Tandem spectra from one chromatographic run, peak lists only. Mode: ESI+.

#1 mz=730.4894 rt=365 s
MAJOR (over 10%): [316.2842, 316.3205, 437.1956, 317.3206, 317.2897, 184.0764, 319.2946]
MINOR (up to 10%): [438.2008, 280.2680, 316.3719, 310.8067, 157.8366, 415.2116, 199.1683, 298.2765, 227.1985, 493.2569, 184.9748]

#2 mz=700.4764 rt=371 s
MAJOR (over 10%): [286.2737, 437.1922, 268.2628, 288.2898, 287.2794, 119.0838, 269.2632, 438.1918, 184.0742, 285.2914, 439.2042]
MINOR (up to 10%): [415.2090, 454.1716, 431.1546, 135.0773, 288.2538, 175.0622, 565.1642]

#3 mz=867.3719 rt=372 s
MAJOR (over 10%): [453.1679, 454.1683, 455.1702]
MINOR (up to 10%): [456.1789, 437.1933]

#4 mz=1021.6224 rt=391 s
MAJOR (over 10%): [520.3405, 521.3425, 184.0735, 543.3193, 542.3231, 337.2407, 524.2759, 104.1134, 565.5526, 630.6764, 705.2375]
MINOR (up to 10%): [574.7750, 566.3150, 424.2039, 522.3536, 299.2469, 600.2713, 917.4348]

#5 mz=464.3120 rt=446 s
MAJOR (over 10%): [464.3068, 417.2192, 131.0805, 135.1143, 184.1090, 360.2866, 241.0853, 462.4787, 140.0668, 179.9671, 173.9699, 320.2981, 127.0339, 309.2598, 355.3233, 209.9194, 256.0642, 221.1333]

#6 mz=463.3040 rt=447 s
MAJOR (over 10%): [463.3029, 177.1120, 86.0987]
MINOR (up to 10%): [113.0574, 300.2278, 111.0416, 260.2163, 127.0367, 110.0698, 167.0992, 121.0656, 421.3591, 207.1696, 184.0716, 149.0958, 156.0389, 166.1242, 239.1051]

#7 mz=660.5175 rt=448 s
MAJOR (over 10%): [319.2242, 364.2836, 320.2282, 390.2984, 365.2887, 383.2072, 321.2017, 264.2704]
MINOR (up to 10%): [278.2243, 321.2334, 366.2884, 262.9073, 184.0726, 363.2491, 520.5041, 104.1029, 336.2815, 367.2611]

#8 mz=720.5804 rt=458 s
MAJOR (over 10%): [184.0740, 577.5165, 578.5221, 185.0770]
MINOR (up to 10%): [419.1827, 720.5789, 421.2304, 579.5242, 124.9953, 265.2492, 375.2410, 339.2885]

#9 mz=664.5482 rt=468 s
MAJOR (over 10%): [366.2983, 321.2402, 367.3010, 322.2443]
MINOR (up to 10%): [264.2703, 363.2867, 265.2680, 363.2608, 323.2159, 368.3020, 520.5028, 121.0633, 343.2205]

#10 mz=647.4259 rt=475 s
MAJOR (over 10%): [321.2395, 184.0733, 350.2659, 349.1778, 304.2607, 322.2455, 347.2576, 351.2669, 349.2370, 350.1784]
MINOR (up to 10%): [305.2602, 346.2420, 348.2596, 345.2442, 126.0498, 347.2134, 371.1880, 280.2995]

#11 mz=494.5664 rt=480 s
MAJOR (over 10%): [494.5676, 270.2841, 321.2559, 368.8070, 323.9514, 119.0464, 309.3228, 402.2997]
MINOR (up to 10%): [256.1343, 133.1024, 109.1000, 87.0252, 297.2316, 104.1088, 170.1086, 264.1687, 129.1667, 121.0632]

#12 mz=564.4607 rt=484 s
MAJOR (over 10%): [564.4625, 270.2781, 321.2065, 321.2357, 145.0649, 121.0646, 562.4550, 561.3995, 271.2848, 103.0547, 243.1452, 249.1768, 524.3301, 242.2100, 269.2555, 303.9864, 359.2194, 177.1276]

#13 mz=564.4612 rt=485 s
MAJOR (over 10%): [564.4631, 270.2779, 321.2046, 221.1153, 182.0904, 266.1460, 264.2638, 188.1130, 322.2680, 422.8815, 417.2186, 161.1325, 177.1237, 237.1567, 321.2326, 322.2092, 451.7555, 403.3164]

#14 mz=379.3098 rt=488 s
MAJOR (over 10%): [379.3120, 183.0898, 184.0815, 264.2667, 124.9971, 195.0910, 182.0858]
MINOR (up to 10%): [377.2684, 335.2865, 121.0610, 111.0403, 91.0502, 262.2304, 251.0536, 173.0717, 336.2372, 97.0702, 167.1401]

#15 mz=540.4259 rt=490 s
MAJOR (over 10%): [264.2681, 270.2780, 540.4231, 282.2769, 197.0777, 265.2688, 271.2803, 251.1596, 252.2687, 140.0746, 288.2886, 297.1696, 397.3035, 520.5209, 332.9829, 276.2050, 82.0633, 238.2266]

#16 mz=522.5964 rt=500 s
MAJOR (over 10%): [522.5956, 264.2674, 184.0734, 233.1526, 282.2853, 425.3994, 109.1021, 270.2800, 299.1952, 351.2510, 151.1122, 225.1390, 121.0645, 110.0739, 131.0669, 174.1956, 157.8368, 277.1740]

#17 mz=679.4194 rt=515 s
MAJOR (over 10%): [679.4171, 184.0736, 323.1802, 365.2353]
MINOR (up to 10%): [677.4047, 127.0542, 639.5936, 321.2491, 262.2251, 351.2542, 487.1973, 140.0680, 397.3873, 537.4229, 138.0588, 282.2774, 343.2135, 473.2410]

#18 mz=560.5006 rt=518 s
MAJOR (over 10%): [560.4988, 184.0715, 270.2787, 93.0701, 279.0704, 207.1811, 149.1336, 316.2664, 79.0589, 152.1109, 348.2698, 169.0889, 349.1904, 520.1791, 277.1378, 293.1801, 334.2323, 450.3003]

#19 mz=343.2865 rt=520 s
MAJOR (over 10%): [184.0721, 264.2654, 281.2527, 265.2941, 165.1607, 283.2586, 240.2353, 79.0553, 341.2641, 177.1648, 127.0137, 93.0661, 174.1482, 82.0669, 95.0848, 168.1465, 173.9227, 97.1017]

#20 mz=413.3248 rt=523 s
MAJOR (over 10%): [413.3235, 395.4084, 132.0999, 184.0759, 177.1676, 411.4703, 136.0867, 185.1805, 153.0590, 132.9787, 156.1755, 174.1248, 88.0724, 285.1266, 189.0320, 107.0859, 395.3516, 199.1994]

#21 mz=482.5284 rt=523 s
MAJOR (over 10%): [482.5288, 184.0785, 464.5142, 286.3127, 465.3412, 258.2778, 339.2844, 254.2835, 170.0336, 371.2698, 169.0389, 341.3027, 478.6833, 228.2367, 111.0815, 237.1236, 231.0170, 240.2743]

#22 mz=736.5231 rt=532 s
MAJOR (over 10%): [184.0739, 736.5256, 185.0756, 599.4993, 264.2690, 550.5022, 551.5013, 166.8808]
MINOR (up to 10%): [553.6465, 313.3319, 430.3218, 311.2979, 313.2731, 47.0012, 339.2807, 162.9548, 162.9928, 202.0488]

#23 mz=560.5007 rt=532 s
MAJOR (over 10%): [560.5009]
MINOR (up to 10%): [301.1476, 423.3789, 270.2730, 181.2065, 215.1325, 184.0748, 97.0976, 89.0638, 121.0304, 334.2826, 321.2456, 145.1199, 232.1237, 245.1517, 311.3010, 320.1414, 108.9069]

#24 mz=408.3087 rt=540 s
MAJOR (over 10%): [184.0738, 264.2723, 125.0017, 182.0830, 262.2629, 265.2736, 123.0773, 195.0911, 331.1540, 305.2080, 183.0957, 179.1256, 99.0788, 107.0830, 183.0766, 250.1819, 406.3449, 285.1568]

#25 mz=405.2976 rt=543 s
MAJOR (over 10%): [405.2975, 182.0872, 195.0932, 166.0652, 283.2599, 184.0721, 139.0686, 403.3890, 95.0868, 124.9989, 209.1024, 277.2178, 177.0829, 273.2761, 246.2269, 91.0540, 107.0953, 123.0949]

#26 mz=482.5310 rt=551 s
MAJOR (over 10%): [482.5300, 464.5183, 282.3170, 254.2903]
MINOR (up to 10%): [255.2916, 229.1267, 480.4206, 157.1061, 352.3961, 226.2506, 227.2581, 368.1894, 241.1537, 101.0709, 137.0601, 266.0107, 187.1062, 355.1629]

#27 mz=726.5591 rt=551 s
MAJOR (over 10%): [184.0737, 666.4830, 542.4916, 339.2903, 667.4944, 543.4944, 185.0763, 726.5673, 589.5546, 146.9836, 186.0763, 392.2907]
MINOR (up to 10%): [543.5697, 104.0705, 337.2752, 542.6175, 668.4955, 279.2001]

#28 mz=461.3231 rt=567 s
MAJOR (over 10%): [461.3205, 124.0870, 250.1598, 210.9833, 133.1046, 149.0251, 314.2081, 255.1646, 242.1728, 219.1718, 295.1479, 109.1019, 189.1561, 247.1288, 153.0240, 235.1438, 358.0486, 459.3761]

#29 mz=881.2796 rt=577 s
MAJOR (over 10%): [471.1051, 473.1007, 184.0746, 305.9792, 474.1119, 283.9983, 475.1007, 605.5516, 267.9493, 472.1046]
MINOR (up to 10%): [209.0075, 840.6882, 773.5287, 282.0000, 629.3836, 222.2255, 442.3586, 381.2210]

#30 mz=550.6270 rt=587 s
MAJOR (over 10%): [550.6276, 270.2784, 311.2946, 548.3918, 174.0275, 548.5175, 131.0714, 199.1262, 212.1110, 127.1145, 492.5540, 215.2579, 443.3958, 531.5190, 188.1487, 310.2813, 516.6887, 270.2317]

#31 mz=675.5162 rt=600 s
MAJOR (over 10%): [675.5147, 325.2733, 184.0712, 326.2755, 121.1004, 493.4198, 537.4819, 264.2657]
MINOR (up to 10%): [377.2698, 350.2437, 151.1495, 202.0146, 292.2995, 495.5817, 378.2651, 351.2469, 184.0953, 292.1810]

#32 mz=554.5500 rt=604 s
MAJOR (over 10%): [270.2774, 311.2933, 554.5441, 132.1066, 288.2873, 551.6323, 282.2768, 299.3186, 133.0954, 312.2962, 552.6347, 280.2566, 516.5212, 544.1869, 298.3118, 481.5397, 510.5976, 250.2510]

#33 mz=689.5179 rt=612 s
MAJOR (over 10%): [689.5206, 184.0720, 339.2934, 158.0941, 122.0671, 252.2710, 273.2301, 221.1482, 95.0828, 163.0638, 686.6428, 107.0624, 123.0728, 415.1837, 643.4698, 309.2775, 687.5985, 147.0831]

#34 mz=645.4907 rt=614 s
MAJOR (over 10%): [645.4933, 264.2704, 299.2650, 643.5139, 504.3886, 643.4637, 505.3968, 281.2695, 522.5934, 361.3403, 284.2935, 293.1710, 601.3803, 597.4594, 124.0916, 292.2697, 378.3197, 166.0934]

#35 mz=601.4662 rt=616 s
MAJOR (over 10%): [601.4644, 598.5210, 598.4314, 187.1426, 516.2102, 417.2519, 163.9357, 259.1303, 542.5704, 305.3051, 117.0530, 180.1096, 235.1166, 304.2952, 430.2969, 483.5314, 121.0633, 266.2957]

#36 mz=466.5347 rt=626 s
MAJOR (over 10%): [466.5353, 254.2476]
MINOR (up to 10%): [309.2144, 123.0838, 242.2813, 450.4810, 219.2161, 420.2373, 464.2072, 380.1581, 199.1656, 97.1016, 284.2945, 266.2793, 156.9738, 433.4113, 271.2424, 285.2874]

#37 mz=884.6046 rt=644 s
MAJOR (over 10%): [884.6031, 184.0765, 881.6627, 881.7158]
MINOR (up to 10%): [205.0828, 266.0778, 521.5157, 148.0825, 164.0040, 199.1708, 210.1264, 573.4873, 605.5555, 165.1337, 881.4806, 362.2657, 452.2582, 573.6111]

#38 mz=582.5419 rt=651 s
MAJOR (over 10%): [264.2686, 252.2693, 282.2787, 300.3011, 265.2732, 579.3500, 283.3166, 342.2562, 86.0967, 97.0996, 153.1298, 220.1415, 226.2617, 266.1884, 132.1059, 507.5974, 135.0704, 284.0364]

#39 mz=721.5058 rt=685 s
MAJOR (over 10%): [184.0736, 578.5222, 164.0044, 538.5193, 579.5692, 681.4886, 605.5550, 309.2790, 123.1213]
MINOR (up to 10%): [187.9444, 685.4337, 683.3597, 718.8236, 85.0981, 618.5345, 719.3700, 219.1720, 717.4041]

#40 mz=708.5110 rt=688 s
MAJOR (over 10%): [663.4502, 607.3939, 551.3318, 184.0712, 608.3943, 552.3323, 495.2654, 664.4498, 553.3314, 340.2905, 421.2318, 705.5106, 665.4710, 708.5052, 73.0819, 496.2685, 300.1651, 609.3909]

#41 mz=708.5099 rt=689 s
MAJOR (over 10%): [607.3925, 551.3278, 663.4527, 608.3967, 664.4557, 495.2663, 552.3327, 665.4627, 496.2672, 708.5121, 609.3984, 185.0964, 184.0717, 439.2010, 665.5140, 311.2974]
MINOR (up to 10%): [551.3868, 553.3406]

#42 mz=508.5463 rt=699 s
MAJOR (over 10%): [508.5441, 282.3167, 492.5497]
MINOR (up to 10%): [259.2839, 85.1037, 244.1942, 167.0811, 247.2072, 243.2912, 468.5045, 506.5305, 335.1740, 363.3210, 452.4030, 81.0670, 284.2934, 145.1009, 153.1570]

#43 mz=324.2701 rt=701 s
MAJOR (over 10%): [324.2715, 112.0271, 159.0351, 114.0167, 111.1169, 214.1161, 119.0571, 178.8540, 307.2598, 86.0930, 295.0148]
MINOR (up to 10%): [113.0298, 95.0866, 228.1282, 158.0689, 99.0108, 276.2147, 293.1093]

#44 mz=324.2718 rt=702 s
MAJOR (over 10%): [324.2707, 112.0204, 200.1149, 101.0087, 281.1927, 98.0086, 154.0685, 128.0531, 234.0966, 237.2152, 227.0998, 239.1110, 252.8838, 137.0901, 211.1337, 282.1535]
MINOR (up to 10%): [301.1202, 307.1974]

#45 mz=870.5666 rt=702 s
MAJOR (over 10%): [207.1257, 208.1219, 213.1123, 165.1145, 150.0673, 204.1117, 209.1078, 685.4241]
MINOR (up to 10%): [694.6716, 101.0807, 206.1239, 183.0603, 209.1728, 316.2625, 211.1217, 205.1306, 212.2009, 788.6114]

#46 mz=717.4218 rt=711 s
MAJOR (over 10%): [184.0728, 497.2744, 498.2825, 717.4212, 363.1762, 86.0976, 551.3249, 289.9388, 137.1014, 646.5298, 577.5143, 573.4999, 104.1025, 578.5134, 281.8056, 580.5441, 604.5283, 109.1142]

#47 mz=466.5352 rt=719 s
MAJOR (over 10%): [466.5393, 240.2671, 226.2522, 287.1768, 135.1100, 247.0421, 230.2414, 213.1173, 210.0956, 299.1579, 94.8738, 463.3992, 97.0822, 237.1851, 142.1188, 166.1680, 289.2670, 177.1255]

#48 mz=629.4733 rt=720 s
MAJOR (over 10%): [629.4767, 383.3237, 124.0868, 264.2621, 627.4689, 627.5198, 510.5648, 282.2772, 125.0856, 245.1737, 308.3203, 216.1310, 500.4886, 311.2628, 224.2570, 246.1021, 266.2795, 122.0957]

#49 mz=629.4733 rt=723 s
MAJOR (over 10%): [629.4792, 317.2058, 222.8628, 264.2643, 318.2179, 564.5687, 584.5032, 627.5222, 118.0853, 124.0870, 282.3069, 627.5636, 343.3123, 247.7604, 332.2612, 544.3770, 112.1165, 180.0870]

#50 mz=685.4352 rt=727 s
MAJOR (over 10%): [685.4360, 665.4575]
MINOR (up to 10%): [244.9713, 97.0976, 683.5697, 133.0863, 282.2937, 496.2730, 610.3954, 118.0897, 184.0703, 124.0871, 525.3004, 682.6044, 664.4374, 178.1345, 553.3162, 252.2709]

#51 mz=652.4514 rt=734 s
MAJOR (over 10%): [495.2670, 264.2700, 551.3299, 265.2719, 607.3979, 282.2834, 439.2077, 608.4014, 632.6467, 631.6194, 552.3297, 495.3471, 214.2539, 496.2709]
MINOR (up to 10%): [363.2901, 109.0983, 650.6510, 283.2844]

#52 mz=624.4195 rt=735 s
MAJOR (over 10%): [495.2674, 264.2695, 551.3292, 439.2047, 265.2717, 496.2710, 607.3928, 608.3900, 553.3371, 252.2674, 266.2606, 604.6080, 282.2778, 552.3306]
MINOR (up to 10%): [440.2083, 340.3519, 497.2737, 86.0932]

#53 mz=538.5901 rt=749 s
MAJOR (over 10%): [264.2687, 538.5901, 282.3156, 536.6130, 256.2696, 520.5756, 252.2634, 239.2337, 536.5775, 283.3230, 282.2820, 265.2709, 266.2938, 95.1002, 299.3254, 492.5586, 138.0739, 352.4025]

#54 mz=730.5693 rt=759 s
MAJOR (over 10%): [339.2886, 184.0718, 337.2719, 392.2964, 264.2668, 591.5599, 340.2965, 121.0984, 341.2922, 338.2778, 252.2630, 652.4332, 727.4454, 327.0092, 589.5543, 312.3812, 313.2726, 587.5314]

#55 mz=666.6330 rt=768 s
MAJOR (over 10%): [264.2697, 282.2798, 252.2659, 311.2891, 265.2721, 664.7642, 224.9774, 309.1684, 509.2870, 101.0685]
MINOR (up to 10%): [342.2998, 489.4976, 664.4498, 177.1062, 506.0303, 523.4811, 663.6356, 254.2801]

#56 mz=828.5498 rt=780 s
MAJOR (over 10%): [184.0713, 828.5457, 769.4731, 645.4863, 184.1021, 646.4763, 227.2007, 689.6506, 253.2721, 493.4370, 123.0901, 147.9857, 264.2682, 649.5258, 167.1038, 86.0984, 146.9739, 210.1494]

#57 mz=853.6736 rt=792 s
MAJOR (over 10%): [184.0715, 795.6078, 853.6682, 577.5177, 851.6573, 579.5338, 794.6072, 578.5167, 597.4778, 792.5851, 796.6193, 522.6030]
MINOR (up to 10%): [137.0620, 204.1276, 576.5022, 575.4874, 313.2750, 591.4825]

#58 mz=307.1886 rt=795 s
MAJOR (over 10%): [165.1144, 207.1240, 166.0956, 190.0973, 188.0949, 189.1186, 109.0671, 110.0617, 225.1069, 191.1072, 131.0514, 114.1106, 208.1126, 229.1662, 206.8698, 163.1153, 280.1114, 192.1486]

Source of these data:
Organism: Homo sapiens sputum microbiota with fermented food microbes
Mass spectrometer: maXis
Run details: material: cystic fibrosis sputum; treatment: co-culture with fermented food FF5
Dataset: CF Sputum vs. Food
